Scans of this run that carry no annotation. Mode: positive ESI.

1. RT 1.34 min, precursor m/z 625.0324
475.9946=21|477.9896=42|540.0057=108|558.0176=33|622.0290=1000|623.0318=188

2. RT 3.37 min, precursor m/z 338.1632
335.6540=1000

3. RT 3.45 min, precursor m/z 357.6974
89.0609=366|161.0665=540|251.0802=728|277.0872=465|282.1233=437|305.1584=610|313.1407=615|335.1555=1000

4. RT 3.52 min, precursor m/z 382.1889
303.1430=108|331.1703=171|331.2147=217|379.6855=148|382.1885=1000

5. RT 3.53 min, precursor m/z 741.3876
622.0332=21|741.3898=1000

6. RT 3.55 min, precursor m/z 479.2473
89.0614=71|133.0870=104|173.0818=55|217.1010=102|261.1309=67|305.1566=75|454.2239=78|476.2389=844|476.7400=644|477.2396=215|479.2488=1000

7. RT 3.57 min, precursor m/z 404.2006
89.0599=121|99.0472=110|175.1001=78|207.0521=87|270.1194=68|347.1686=95|349.1860=82|375.2000=78|391.1908=91|401.1894=145|401.6960=252|402.1952=88|404.2018=1000

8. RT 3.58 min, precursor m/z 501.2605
89.0624=51|133.0864=60|207.0524=24|217.1028=36|243.1199=25|251.0771=30|261.1312=42|287.1417=30|305.1573=65|349.1817=74|393.2101=45|438.2349=24|476.2350=71|476.7333=51|477.2379=41|498.2488=505|498.7511=284|499.2532=178|499.7477=61|501.2608=1000

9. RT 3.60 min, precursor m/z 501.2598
89.0618=37|95.0507=29|133.0855=60|155.0681=45|173.0784=53|217.0995=50|233.0680=71|251.0841=29|261.1324=35|305.1494=38|349.1817=108|393.2120=92|437.2361=65|476.2437=68|476.7398=57|481.2588=33|498.2522=575|498.7506=419|499.2536=155|499.7534=33|501.2591=1000

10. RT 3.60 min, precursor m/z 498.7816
87.0440=429|89.0605=433|111.0437=360|133.0851=1000|177.1107=339|199.0938=387|217.1053=630|251.0809=623|261.1326=695|277.0975=311|305.1622=730|349.1879=900|393.2103=706|415.1994=450|437.2381=616|454.2299=325|476.2394=930|476.7421=737

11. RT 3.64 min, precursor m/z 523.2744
89.0611=67|111.0424=21|133.0858=62|173.0775=24|182.0679=22|205.1372=20|217.0864=19|217.1084=29|218.1073=21|251.0813=26|261.1303=62|305.1581=90|349.1784=68|393.2110=79|394.2178=19|437.2375=40|476.7356=19|477.2318=22|481.2474=18|498.2553=83|498.7571=58|499.2480=34|500.2608=31|520.2632=611|520.7652=457|521.2692=190|521.7697=40|523.2722=1000

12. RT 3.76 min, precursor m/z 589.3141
87.0448=10|89.0601=50|113.0592=9|133.0860=59|155.0711=14|177.1124=24|199.0933=13|217.0993=19|243.1235=12|261.1296=32|277.0959=15|287.1503=12|305.1561=38|349.1846=47|350.1873=11|393.2098=44|419.2251=11|437.2357=44|463.2594=10|481.2591=29|525.2952=12|564.2881=15|564.7892=17|565.2926=17|586.3026=445|586.8066=235|587.3054=103|587.8071=32|589.3113=1000

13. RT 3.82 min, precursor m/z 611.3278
87.0436=17|89.0601=75|99.0439=11|111.0439=16|113.0615=13|131.0707=10|133.0850=91|134.0884=9|155.0681=21|177.1117=26|199.0956=16|217.1037=18|221.1358=9|243.1222=16|251.0792=10|261.1301=30|277.0954=10|287.1453=11|305.1582=26|327.2019=11|349.1844=36|393.2101=42|394.2143=14|437.2319=40|438.2417=13|481.2617=54|482.2616=10|525.2897=21|547.2713=11|586.3082=24|586.8065=12|608.3165=357|608.8182=199|609.3183=107|609.8199=44|611.3243=1000

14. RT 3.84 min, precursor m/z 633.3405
89.0598=66|133.0854=68|137.0614=7|155.0711=14|173.0794=10|177.1125=37|199.0959=15|217.1027=13|239.1497=7|243.1234=18|261.1298=30|287.1465=7|305.1557=25|331.1767=10|349.1823=44|350.1845=8|393.2091=41|394.2128=13|437.2332=50|438.2421=12|481.2604=42|482.2626=12|525.2874=25|569.3279=8|608.3245=12|609.3134=9|630.3298=348|630.8318=224|631.3326=92|631.8332=29|633.3380=1000

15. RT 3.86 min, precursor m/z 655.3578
87.0444=17|89.0608=69|111.0411=13|131.0665=12|133.0852=151|137.0592=16|155.0678=27|175.0952=10|177.1116=59|195.1209=11|217.1036=15|239.1488=14|243.1216=10|261.1289=29|287.1432=12|305.1532=34|331.1763=13|349.1866=30|375.2009=12|376.2087=10|393.2113=35|419.2274=13|437.2349=43|463.2460=11|481.2604=38|525.2888=23|565.2737=11|609.3151=16|630.3359=22|630.8282=18|633.8451=18|652.3419=308|652.8464=211|653.3459=99|653.8459=42|655.3495=1000

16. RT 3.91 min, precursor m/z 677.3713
87.0449=11|89.0601=47|111.0439=9|131.0701=7|133.0859=92|134.0931=10|155.0695=11|175.0984=10|177.1122=25|217.1027=14|239.1469=8|243.1204=12|261.1327=19|305.1587=29|331.1777=12|349.1859=39|375.2009=12|393.2071=35|437.2365=40|438.2418=8|463.2530=12|481.2682=36|482.2696=10|525.2955=21|526.2898=11|569.3146=14|591.2972=7|609.2995=10|652.3423=12|653.3414=8|674.3564=294|674.8560=193|675.3605=100|675.8636=32|677.3648=1000

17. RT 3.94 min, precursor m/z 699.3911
87.0427=58|89.0597=213|107.0703=32|133.0849=444|134.0886=30|137.0583=51|175.0983=46|177.1112=156|178.1170=32|199.0982=37|217.1050=43|221.1433=38|243.1216=50|261.1331=119|287.1523=42|305.1578=105|331.1733=42|349.1839=94|371.2256=34|375.2033=57|393.2168=128|394.2112=33|437.2382=96|438.2390=39|439.2426=30|463.2541=34|481.2631=102|482.2561=46|507.2789=41|525.2906=92|569.3176=61|674.3514=40|696.3701=1000|696.8718=671|697.3719=389|697.8718=128

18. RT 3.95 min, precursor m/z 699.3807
87.0452=24|89.0604=75|133.0860=96|134.0892=10|137.0586=13|155.0715=9|175.0956=18|177.1121=33|199.0975=13|217.1056=11|243.1229=22|261.1305=29|287.1522=11|305.1583=40|331.1730=8|349.1841=45|375.1995=10|391.1960=8|393.2085=58|437.2332=52|438.2460=19|481.2606=48|482.2639=12|525.2881=34|526.2874=14|527.2925=9|547.2645=8|569.3136=27|570.3191=11|591.2986=8|644.0111=10|696.3699=305|696.8727=224|697.3724=99|697.8735=32|699.3777=1000

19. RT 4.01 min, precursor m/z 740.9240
87.0453=153|89.0609=421|131.0691=74|133.0855=1000|157.0875=56|175.0959=77|177.1109=200|195.1144=57|217.1048=71|219.1264=58|221.1395=73|243.1200=135|261.1314=131|283.1770=90|287.1516=138|305.1584=128|327.2012=150|331.1680=78|349.1815=130|371.2309=58|375.1994=75|393.2100=247|394.2087=72|437.2315=246|438.2397=116|481.2607=235|482.2638=72|525.2836=218|569.3069=86|622.0227=97

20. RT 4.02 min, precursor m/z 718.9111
89.0602=396|131.0716=141|133.0854=1000|155.0731=105|175.0950=83|177.1108=300|287.1484=147|331.1755=99|393.2062=88|525.2905=74

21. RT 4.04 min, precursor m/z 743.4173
87.0468=131|89.0604=632|113.0580=239|133.0847=1000|137.0566=115|175.0981=173|177.1136=531|217.1054=121|243.1218=114|305.1628=153|327.2072=121|349.1820=206|375.1978=153|393.2028=246|415.2557=141|419.2284=138|437.2387=249|481.2606=119|525.2847=252|569.3015=115|613.3375=131|740.3967=728|740.8995=571|741.4092=225

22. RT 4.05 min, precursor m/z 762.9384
89.0607=442|91.0545=166|129.0535=272|131.0730=176|133.0849=1000|177.1130=568|217.1063=156|243.1173=237|305.1525=348|349.1817=328|393.2072=185|437.2367=689|481.2621=237|525.2892=541|569.3159=452|613.3420=187

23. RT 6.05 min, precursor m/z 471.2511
109.1008=34|120.9671=62|135.1116=26|136.9313=44|154.9395=46|164.0061=22|172.9530=48|176.9919=40|190.9643=67|195.0010=67|210.9701=62|228.9793=114|246.9876=59|252.9151=24|308.9459=75|311.1865=40|311.2578=595|312.2610=84|326.9530=49|329.1960=56|351.2519=94|364.9703=50|391.1566=56|409.1625=41|413.2043=138|429.1718=70|430.1729=41|431.2169=985|432.2181=113|433.2262=29|447.1827=1000|448.1863=196|449.1902=72|451.1733=41|465.1947=106|466.1882=31

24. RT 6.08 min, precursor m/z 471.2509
97.1009=27|120.9675=50|136.9314=31|145.9950=46|172.9530=34|176.9929=40|190.9634=43|192.9578=22|195.0048=120|210.9670=48|228.9785=54|237.2215=21|246.9916=48|270.9285=26|308.9453=74|311.1885=25|311.2601=360|312.2612=110|329.1983=29|351.2514=34|352.2560=21|364.9697=25|391.1563=55|409.1659=23|413.2054=137|429.1713=63|431.2176=1000|432.2216=91|447.1828=659|448.1865=122|449.1830=35|451.1786=46|465.1943=88

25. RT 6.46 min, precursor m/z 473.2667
120.9682=44|154.9410=33|172.9526=43|192.9521=21|195.0019=113|210.9661=29|228.9764=93|246.9904=43|257.2514=20|270.9274=31|290.9334=31|308.9416=126|313.2740=433|314.2743=70|326.9545=64|364.9751=50|382.9763=38|411.1861=28|415.2211=122|416.2321=23|431.1842=40|433.2337=1000|434.2399=101|449.1992=240|450.1967=57|467.2094=211|468.2105=42

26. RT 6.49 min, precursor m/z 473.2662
120.9664=77|145.9980=25|154.9399=26|172.9497=50|190.9649=35|195.0017=107|210.9713=40|228.9761=41|246.9874=37|270.9334=23|299.2570=31|308.9428=151|313.2749=533|314.2799=87|326.9540=48|353.2656=52|364.9729=45|393.1761=35|415.1852=27|415.2214=94|433.2331=1000|434.2361=153|449.1982=167|450.1994=66|453.1834=24|467.2087=156|468.2076=41

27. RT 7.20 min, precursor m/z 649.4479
115.0849=47|649.4491=1000

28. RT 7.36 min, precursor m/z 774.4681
89.0586=72|133.0876=74|283.2617=403|284.2625=58|349.1924=46|525.2971=49|771.4662=112|771.9600=57|772.4558=78|774.4662=1000

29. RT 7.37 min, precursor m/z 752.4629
89.0609=46|133.0861=184|177.1121=66|283.2657=374|284.2662=73|749.4426=184|749.9415=84|750.4417=48|752.4530=1000

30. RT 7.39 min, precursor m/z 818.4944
89.0588=48|133.0854=97|283.2611=324|284.2641=83|437.2335=77|481.2593=55|525.2970=39|815.4835=128|815.9907=105|816.4779=74|818.4916=1000

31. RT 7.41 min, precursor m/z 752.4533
89.0610=59|133.0855=86|239.1506=44|283.2645=372|284.2647=129|437.2366=45|708.4250=32|721.4355=24|730.4423=45|749.4448=116|749.9517=133|750.4427=75|752.4519=1000

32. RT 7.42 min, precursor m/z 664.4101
89.0600=165|133.0854=366|177.1111=93|199.0940=81|283.2631=1000|284.2646=220|305.1567=87|339.2944=264|525.2905=117|622.0317=326|661.3807=176|661.8936=202|662.3984=87

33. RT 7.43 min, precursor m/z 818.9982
89.0602=56|133.0857=122|177.1080=39|283.2632=377|284.2686=88|331.1769=48|569.3112=60|685.3444=39|815.4793=93|815.9800=130|816.4830=106|816.9952=45|818.9923=1000

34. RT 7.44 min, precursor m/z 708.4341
87.0428=28|133.0860=60|177.1149=33|261.1330=24|283.2626=414|284.2653=68|309.2808=22|705.4138=103|705.9159=106|706.4164=55|706.9297=26|708.4269=1000

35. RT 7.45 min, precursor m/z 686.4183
89.0599=62|133.0855=81|177.1062=23|283.2630=396|284.2677=35|285.2692=35|305.1578=24|339.2908=24|437.2379=44|661.3824=24|683.3997=122|683.9108=98|684.4044=74|684.9089=24|686.4130=1000

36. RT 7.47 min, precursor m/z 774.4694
89.0594=30|131.0709=16|133.0859=103|177.1114=40|243.1205=17|261.1265=18|283.2234=23|283.2614=411|284.2695=66|287.1446=19|305.1580=26|349.1850=17|481.2583=24|525.2886=44|771.4572=105|771.9587=119|772.4582=117|772.9529=20|774.4649=1000

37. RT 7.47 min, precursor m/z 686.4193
89.0603=37|133.0844=90|177.1125=64|283.2636=637|284.2625=107|309.2805=35|437.2438=38|525.2828=25|683.4011=160|683.9008=139|684.4030=56|686.4146=1000

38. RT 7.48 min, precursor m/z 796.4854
89.0612=72|133.0865=116|177.1111=86|239.2376=19|283.2625=515|284.2672=110|311.2943=20|375.2017=23|376.1999=20|437.2400=33|481.2634=40|525.2939=43|569.3174=23|716.4156=19|730.4539=18|782.9459=18|793.4677=116|793.9746=138|794.4887=50|796.4805=1000

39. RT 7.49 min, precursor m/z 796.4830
89.0593=18|133.0859=112|175.0941=18|177.1117=58|243.1232=15|283.2632=490|284.2679=112|309.2794=23|327.1935=23|331.1728=22|393.2075=18|437.2405=36|481.2622=40|525.2848=21|569.3152=19|730.4452=16|743.3790=15|765.9594=19|771.4556=15|782.4506=17|793.4746=190|793.9753=129|794.4795=86|794.9698=44|796.4769=1000

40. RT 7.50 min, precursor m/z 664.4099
87.0452=29|89.0598=25|133.0858=101|134.0869=43|155.0647=29|217.1061=22|243.1181=28|277.0981=28|283.2618=604|284.2662=93|287.1484=25|309.2863=37|331.1689=22|339.2883=95|340.2896=23|481.2565=51|569.3140=25|580.2997=23|622.0237=69|661.3869=211|661.8894=139|662.4073=40|664.4007=1000

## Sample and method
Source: Leptospira
Mass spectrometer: maXis
This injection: medium: medium with vitamin B12; method: C18 LC-MS/MS positive mode, maXis; strain: Manilae
Project: Leptospira-media-test
